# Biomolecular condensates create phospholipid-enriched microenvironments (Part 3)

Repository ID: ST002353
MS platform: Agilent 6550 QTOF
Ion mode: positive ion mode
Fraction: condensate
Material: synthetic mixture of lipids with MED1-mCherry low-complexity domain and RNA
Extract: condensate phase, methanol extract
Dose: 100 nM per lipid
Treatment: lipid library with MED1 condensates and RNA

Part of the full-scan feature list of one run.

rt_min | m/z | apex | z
2.51 | 258.241 | 2.3e4 | -
2.51 | 250.216 | 2.1e4 | -
2.51 | 233.190 | 2.1e4 | -
2.51 | 242.249 | 1.9e4 | -
2.51 | 251.200 | 1.6e4 | -
2.51 | 270.244 | 8.5e3 | -
2.51 | 289.253 | 8.1e3 | -
2.52 | 219.138 | 4.6e4 | -
2.52 | 228.232 | 4.2e4 | -
2.52 | 195.186 | 3.7e4 | -
2.52 | 178.159 | 3.1e4 | -
2.52 | 502.193 | 2.6e4 | -
2.52 | 250.180 | 2.3e4 | -
2.52 | 194.155 | 2.3e4 | -
2.52 | 166.122 | 1.8e4 | -
2.52 | 180.139 | 1.5e4 | -
2.54 | 214.180 | 4.7e4 | -
2.54 | 181.170 | 3.3e4 | -
2.54 | 164.144 | 2.9e4 | -
2.54 | 137.096 | 2.6e4 | -
2.54 | 248.201 | 2.5e4 | -
2.54 | 238.180 | 2.4e4 | -
2.54 | 193.160 | 2.0e4 | -
2.54 | 537.138 | 1.3e4 | -
2.54 | 305.233 | 1.2e4 | -
2.54 | 204.175 | 8.1e3 | -
2.54 | 347.305 | 7.6e3 | -
2.56 | 274.274 | 4.8e4 | -
2.56 | 167.154 | 3.2e4 | -
2.56 | 236.164 | 3.1e4 | -
2.56 | 211.180 | 2.8e4 | -
2.56 | 216.159 | 1.7e4 | -
2.56 | 227.203 | 1.6e4 | -
2.57 | 448.155 | 3.7e4 | -
2.57 | 450.153 | 2.9e4 | -
2.57 | 153.138 | 2.8e4 | -
2.57 | 196.134 | 2.1e4 | -
2.57 | 153.091 | 2.1e4 | -
2.57 | 152.107 | 1.6e4 | -
2.59 | 123.080 | 4.4e4 | -
2.61 | 220.170 | 4.6e4 | -
2.61 | 158.095 | 4.3e4 | -
2.61 | 185.164 | 2.2e4 | -
2.61 | 267.123 | 2.0e4 | -
2.62 | 317.057 | 3.6e4 | -
2.62 | 368.255 | 2.8e4 | -
2.64 | 292.115 | 5.0e4 | -
2.66 | 504.870 | 4.9e4 | -
2.66 | 920.683 | 3.8e4 | -
2.66 | 788.605 | 3.1e4 | -
2.66 | 482.857 | 2.0e4 | -
2.67 | 526.884 | 5.1e4 | 2
2.67 | 557.410 | 4.7e4 | 2
2.67 | 535.397 | 4.7e4 | -
2.67 | 548.897 | 4.5e4 | -
2.67 | 876.656 | 3.6e4 | -
2.67 | 832.633 | 3.4e4 | -
2.67 | 579.424 | 3.1e4 | -
2.67 | 964.705 | 3.0e4 | -
2.69 | 151.097 | 3.1e4 | -
2.71 | 129.066 | 3.4e4 | -
2.71 | 307.300 | 2.4e4 | -
2.72 | 131.082 | 5.0e4 | -
2.72 | 149.023 | 3.8e4 | -
2.72 | 227.201 | 2.5e4 | -
2.72 | 227.166 | 2.5e4 | -
2.74 | 295.197 | 5.0e4 | -
2.74 | 223.206 | 3.9e4 | -
2.74 | 241.181 | 2.6e4 | -
2.74 | 638.104 | 2.1e4 | -
2.76 | 225.149 | 4.3e4 | -
2.76 | 291.265 | 2.9e4 | -
2.76 | 263.234 | 2.6e4 | -
2.76 | 277.252 | 2.5e4 | -
2.76 | 223.120 | 2.2e4 | -
2.76 | 257.176 | 1.9e4 | -
2.76 | 245.100 | 1.8e4 | -
2.77 | 213.150 | 2.5e4 | -
2.77 | 279.161 | 2.4e4 | -
2.77 | 284.295 | 1.8e4 | -
2.82 | 212.152 | 2.9e4 | -
2.82 | 992.745 | 2.8e4 | -
2.82 | 239.154 | 2.1e4 | -
2.82 | 236.165 | 1.9e4 | -
2.84 | 217.106 | 2.7e4 | -
2.84 | 810.558 | 2.1e4 | -
2.84 | 307.203 | 2.0e4 | -
2.87 | 89.071 | 2.7e4 | -
2.87 | 186.077 | 2.0e4 | -
2.89 | 218.104 | 3.5e4 | -
2.90 | 208.170 | 2.0e4 | -
2.92 | 247.093 | 3.9e4 | -
2.94 | 260.167 | 4.4e4 | -
2.99 | 132.073 | 5.0e4 | -
2.99 | 292.192 | 3.3e4 | -
2.99 | 321.320 | 2.5e4 | -
2.99 | 901.237 | 2.1e4 | -
3.00 | 227.210 | 2.3e4 | -
3.00 | 213.194 | 2.2e4 | -
3.00 | 279.170 | 1.9e4 | -
3.00 | 354.240 | 1.9e4 | -
3.02 | 223.215 | 3.5e4 | -
3.02 | 209.165 | 2.8e4 | -
3.02 | 326.212 | 2.1e4 | -
3.02 | 241.190 | 2.0e4 | -
3.04 | 378.175 | 2.0e4 | -
3.05 | 238.154 | 2.5e4 | -
3.05 | 291.272 | 2.4e4 | -
3.05 | 255.203 | 2.3e4 | -
3.05 | 307.211 | 2.0e4 | -
3.07 | 121.051 | 4.7e4 | -
3.07 | 269.256 | 2.1e4 | -
3.09 | 89.072 | 2.8e4 | -
3.09 | 122.104 | 2.3e4 | -
3.10 | 219.184 | 3.7e4 | -
3.17 | 247.102 | 4.5e4 | -
3.19 | 220.180 | 4.4e4 | -
3.19 | 295.203 | 3.2e4 | -
3.24 | 143.089 | 3.9e4 | -
3.25 | 260.167 | 4.9e4 | -
3.25 | 876.662 | 2.8e4 | -
3.25 | 238.149 | 2.2e4 | -
3.27 | 190.099 | 2.1e4 | -
3.30 | 208.171 | 2.2e4 | -
3.30 | 149.025 | 2.2e4 | -
3.32 | 291.264 | 2.0e4 | -
3.35 | 261.133 | 3.5e4 | -
3.35 | 237.222 | 2.7e4 | -
3.35 | 209.158 | 2.3e4 | -
3.37 | 268.106 | 4.1e4 | -
3.37 | 295.196 | 3.1e4 | -
3.42 | 744.555 | 3.5e4 | -
3.43 | 232.119 | 2.0e4 | -
3.52 | 112.062 | 4.6e4 | -
3.52 | 307.203 | 2.0e4 | -
3.57 | 718.538 | 3.1e4 | -
3.60 | 254.175 | 2.0e4 | -
3.62 | 716.524 | 4.7e4 | 1
3.63 | 236.096 | 1.9e4 | -
3.65 | 220.171 | 4.9e4 | -
3.67 | 920.688 | 2.5e4 | -
3.68 | 122.097 | 2.5e4 | -
3.71 | 690.508 | 4.6e4 | -
3.81 | 127.015 | 3.2e4 | -
3.83 | 305.157 | 3.7e4 | -
3.90 | 878.641 | 3.5e4 | -
3.95 | 60.044 | 4.4e4 | -
3.98 | 992.746 | 4.7e4 | 1
4.01 | 247.128 | 2.4e4 | -
4.05 | 236.096 | 1.8e4 | -
4.10 | 227.199 | 2.2e4 | -
4.16 | 964.714 | 2.0e4 | -
4.29 | 295.196 | 2.8e4 | -
4.33 | 194.103 | 2.2e4 | -
4.34 | 129.066 | 3.9e4 | -
4.36 | 122.096 | 2.1e4 | -
4.41 | 922.668 | 2.3e4 | -
4.54 | 349.184 | 2.0e4 | -
4.54 | 208.170 | 2.0e4 | -
4.61 | 1036.772 | 4.0e4 | 1
4.61 | 277.143 | 3.7e4 | -
4.66 | 527.404 | 1.9e4 | -
4.71 | 209.157 | 1.8e4 | -
4.82 | 254.175 | 2.0e4 | -
4.82 | 291.263 | 1.9e4 | -
4.84 | 219.175 | 3.7e4 | -
4.84 | 353.233 | 1.8e4 | -
4.89 | 1008.741 | 1.9e4 | -
4.92 | 931.194 | 2.0e4 | -
4.97 | 209.156 | 1.8e4 | -
5.04 | 254.175 | 1.9e4 | -
5.14 | 966.693 | 1.8e4 | -
5.22 | 472.275 | 2.0e4 | -
5.22 | 254.175 | 1.6e4 | -
5.24 | 208.170 | 2.0e4 | -
5.27 | 340.260 | 2.1e4 | -
5.30 | 1080.797 | 4.5e4 | 1
5.30 | 549.417 | 3.5e4 | 2
5.35 | 371.228 | 3.5e4 | -
5.39 | 730.538 | 2.0e4 | -
5.40 | 89.071 | 1.7e4 | -
5.45 | 982.597 | 2.6e4 | -
5.49 | 704.522 | 2.7e4 | -
5.49 | 1052.766 | 2.2e4 | -
5.54 | 376.172 | 2.2e4 | -
5.78 | 1124.824 | 5.3e4 | 1
5.87 | 516.302 | 3.0e4 | -
5.93 | 557.415 | 3.6e4 | 2
5.95 | 1096.793 | 2.5e4 | -
6.18 | 1168.850 | 4.6e4 | 1
6.30 | 295.200 | 4.4e4 | -
6.30 | 282.207 | 1.9e4 | -
6.31 | 579.427 | 5.0e4 | 2
6.31 | 1140.819 | 2.1e4 | -
6.36 | 208.170 | 3.1e4 | -
6.36 | 429.369 | 2.7e4 | -
6.38 | 560.328 | 4.4e4 | -
6.41 | 210.080 | 2.7e4 | -
6.48 | 275.175 | 2.1e4 | -
6.53 | 1212.876 | 3.4e4 | 1
6.59 | 921.244 | 2.8e4 | -
6.83 | 604.354 | 4.8e4 | -
6.84 | 1256.902 | 2.4e4 | -
6.89 | 235.180 | 5.1e4 | -
6.94 | 372.078 | 2.1e4 | -
6.96 | 249.108 | 3.0e4 | -
6.97 | 173.092 | 2.1e4 | -
7.06 | 296.107 | 4.2e4 | -
7.19 | 609.146 | 3.5e4 | -
7.19 | 901.237 | 3.5e4 | -
7.25 | 648.381 | 4.5e4 | -
7.47 | 116.107 | 2.2e4 | -
7.59 | 261.147 | 1.9e4 | -
7.62 | 190.090 | 1.9e4 | -
7.64 | 182.081 | 2.5e4 | -
7.65 | 692.407 | 3.3e4 | -
7.70 | 372.078 | 2.4e4 | -
7.75 | 427.389 | 3.7e4 | -
7.77 | 321.315 | 1.9e4 | -
7.77 | 566.427 | 1.7e4 | -
7.82 | 689.493 | 4.5e4 | 2
7.83 | 224.120 | 2.7e4 | -
7.85 | 111.091 | 1.2e4 | -
7.87 | 272.080 | 3.1e4 | -
7.88 | 176.093 | 3.7e4 | -
7.90 | 399.358 | 5.1e4 | 1
7.90 | 323.135 | 1.5e4 | -
7.90 | 270.157 | 1.4e4 | -
7.92 | 275.111 | 2.3e4 | -
7.92 | 150.059 | 2.0e4 | -
7.93 | 253.132 | 2.0e4 | -
7.95 | 629.153 | 2.3e4 | -
7.95 | 86.096 | 2.2e4 | -
7.95 | 456.295 | 1.7e4 | -
7.97 | 424.270 | 4.9e4 | -
7.97 | 442.281 | 2.1e4 | -
7.97 | 128.057 | 1.9e4 | -
7.97 | 408.274 | 1.8e4 | -
7.97 | 343.111 | 1.4e4 | -
7.98 | 259.131 | 2.4e4 | -
8.02 | 89.070 | 2.3e4 | -
8.02 | 736.433 | 2.2e4 | -
8.05 | 321.315 | 2.0e4 | -
8.08 | 711.506 | 3.1e4 | 2
8.10 | 301.140 | 4.0e4 | -
8.13 | 102.055 | 4.8e4 | -
8.13 | 168.102 | 1.7e4 | -
8.16 | 144.066 | 2.9e4 | -
8.16 | 456.296 | 1.7e4 | -
8.18 | 230.064 | 3.7e4 | -
8.18 | 86.096 | 2.4e4 | -
8.18 | 425.286 | 2.1e4 | -
8.18 | 442.282 | 1.9e4 | -
8.20 | 747.535 | 5.0e4 | 2
8.23 | 393.057 | 1.2e4 | -
8.25 | 307.201 | 1.3e4 | -
8.28 | 317.083 | 3.5e4 | -
8.28 | 60.054 | 1.7e4 | -
8.30 | 324.217 | 1.1e4 | -
8.30 | 338.233 | 1.1e4 | -
8.31 | 226.185 | 1.5e4 | -
8.33 | 289.251 | 1.2e4 | -
8.33 | 280.191 | 1.1e4 | -
8.35 | 347.183 | 5.3e4 | 1
8.35 | 733.520 | 1.9e4 | 2
8.35 | 285.207 | 1.3e4 | -
8.35 | 349.144 | 1.2e4 | -
8.36 | 177.088 | 3.3e4 | -
8.36 | 332.184 | 2.7e4 | -
8.36 | 153.064 | 1.6e4 | -
8.36 | 253.142 | 1.2e4 | -
8.38 | 319.138 | 1.9e4 | -
8.38 | 790.632 | 1.8e4 | -
8.38 | 148.043 | 1.5e4 | -
8.41 | 391.019 | 3.5e4 | -
8.41 | 314.183 | 2.3e4 | -
8.41 | 415.212 | 2.1e4 | -
8.41 | 229.119 | 1.4e4 | -
8.46 | 769.548 | 3.3e4 | 2
8.46 | 143.118 | 1.6e4 | -
8.46 | 146.045 | 1.3e4 | -
8.48 | 812.547 | 4.8e4 | 1
8.48 | 192.051 | 3.4e4 | -
8.53 | 249.109 | 3.0e4 | -
8.53 | 271.184 | 2.0e4 | -
8.54 | 238.116 | 4.8e4 | -
8.54 | 302.197 | 3.6e4 | -
8.54 | 299.224 | 1.0e4 | -
8.56 | 371.317 | 1.5e4 | -
8.56 | 222.148 | 1.5e4 | -
8.56 | 585.430 | 1.1e4 | -
8.58 | 196.170 | 2.1e4 | -
8.58 | 149.060 | 1.8e4 | -
8.58 | 165.055 | 1.6e4 | -
8.58 | 213.149 | 1.5e4 | -
8.58 | 219.173 | 1.4e4 | -
8.58 | 271.226 | 1.3e4 | -
8.58 | 257.178 | 1.3e4 | -
8.58 | 162.077 | 1.3e4 | -
8.58 | 181.122 | 1.1e4 | -
8.58 | 228.232 | 1.1e4 | -
8.60 | 237.221 | 4.9e4 | -
8.60 | 173.056 | 2.8e4 | -
8.60 | 214.086 | 2.5e4 | -
8.60 | 255.232 | 2.0e4 | -
8.60 | 239.163 | 1.5e4 | -
8.60 | 265.181 | 1.1e4 | -
8.60 | 922.010 | 1.1e4 | -
8.60 | 236.130 | 9.4e3 | -
8.60 | 372.242 | 8.4e3 | -
8.61 | 249.221 | 2.0e4 | -
8.61 | 241.181 | 1.6e4 | -
8.61 | 285.241 | 1.4e4 | -
8.61 | 755.532 | 1.2e4 | 2
8.61 | 261.242 | 1.1e4 | -
8.61 | 339.339 | 8.7e3 | -
8.61 | 314.271 | 8.6e3 | -
8.63 | 292.191 | 3.4e4 | -
8.63 | 227.200 | 2.3e4 | -
8.63 | 213.185 | 2.3e4 | -
8.63 | 269.211 | 1.8e4 | -
8.63 | 256.263 | 1.1e4 | -
8.63 | 243.160 | 1.1e4 | -
8.63 | 308.279 | 1.0e4 | -
8.63 | 134.081 | 9.9e3 | -
8.63 | 355.320 | 9.7e3 | -
8.63 | 305.273 | 9.0e3 | -
8.63 | 238.180 | 8.5e3 | -
8.64 | 295.199 | 4.4e4 | -
8.64 | 208.159 | 3.8e4 | -
8.64 | 238.144 | 2.9e4 | -
8.64 | 121.051 | 2.4e4 | -
8.64 | 190.106 | 1.9e4 | -
8.64 | 255.194 | 1.8e4 | -
8.64 | 267.159 | 1.8e4 | -
8.64 | 197.154 | 1.7e4 | -
8.64 | 236.165 | 1.6e4 | -
8.64 | 309.205 | 1.5e4 | -
8.64 | 323.185 | 1.5e4 | -
8.64 | 283.264 | 1.4e4 | -
8.64 | 299.258 | 1.3e4 | -
8.64 | 89.035 | 1.3e4 | -
8.64 | 239.126 | 1.2e4 | -
8.64 | 282.279 | 1.2e4 | -
8.64 | 357.238 | 1.1e4 | -
8.64 | 72.080 | 1.1e4 | -
8.64 | 279.269 | 1.0e4 | -
8.64 | 303.269 | 1.0e4 | -
8.64 | 199.135 | 1.0e4 | -
8.64 | 183.102 | 9.3e3 | -
8.64 | 169.088 | 8.9e3 | -
8.64 | 275.163 | 8.6e3 | -
8.64 | 259.159 | 8.2e3 | -
8.64 | 234.186 | 7.5e3 | -
8.64 | 264.240 | 7.2e3 | -
8.66 | 410.254 | 3.8e4 | 1
8.66 | 338.342 | 2.9e4 | -
8.66 | 209.155 | 2.8e4 | -
8.66 | 279.160 | 2.6e4 | -
8.66 | 792.629 | 2.5e4 | 1
8.66 | 241.216 | 2.4e4 | -
8.66 | 307.300 | 2.4e4 | 1
8.66 | 394.259 | 2.2e4 | -
8.66 | 354.230 | 2.1e4 | -
8.66 | 277.251 | 2.1e4 | -
8.66 | 266.212 | 2.1e4 | -
8.66 | 226.189 | 2.0e4 | -
8.66 | 227.163 | 2.0e4 | -
8.66 | 102.091 | 1.9e4 | -
8.66 | 250.988 | 1.7e4 | -
8.66 | 199.169 | 1.6e4 | -
8.66 | 309.172 | 1.6e4 | -
8.66 | 342.227 | 1.6e4 | -
8.66 | 313.273 | 1.5e4 | -
8.66 | 428.266 | 1.5e4 | -
8.66 | 265.253 | 1.5e4 | -
8.66 | 391.284 | 1.4e4 | -
8.66 | 442.280 | 1.4e4 | -
8.66 | 210.118 | 1.3e4 | -
8.66 | 171.138 | 1.2e4 | -
8.66 | 163.075 | 1.1e4 | -
8.66 | 259.197 | 1.1e4 | -
8.66 | 301.239 | 1.1e4 | -
8.66 | 176.103 | 1.1e4 | -
8.66 | 284.295 | 1.0e4 | -
8.66 | 255.159 | 9.9e3 | -
8.66 | 273.208 | 9.8e3 | -
8.66 | 308.188 | 9.5e3 | -
8.66 | 349.346 | 9.5e3 | -
8.66 | 268.165 | 9.3e3 | -
8.66 | 111.044 | 8.2e3 | -
8.66 | 300.256 | 8.1e3 | -
8.66 | 212.167 | 7.6e3 | -
8.68 | 335.331 | 2.0e4 | -
8.68 | 269.139 | 1.9e4 | -
8.68 | 276.192 | 1.6e4 | -
8.68 | 161.096 | 1.6e4 | -
8.68 | 267.195 | 1.4e4 | -
8.68 | 297.278 | 1.4e4 | -
8.68 | 195.137 | 1.3e4 | -
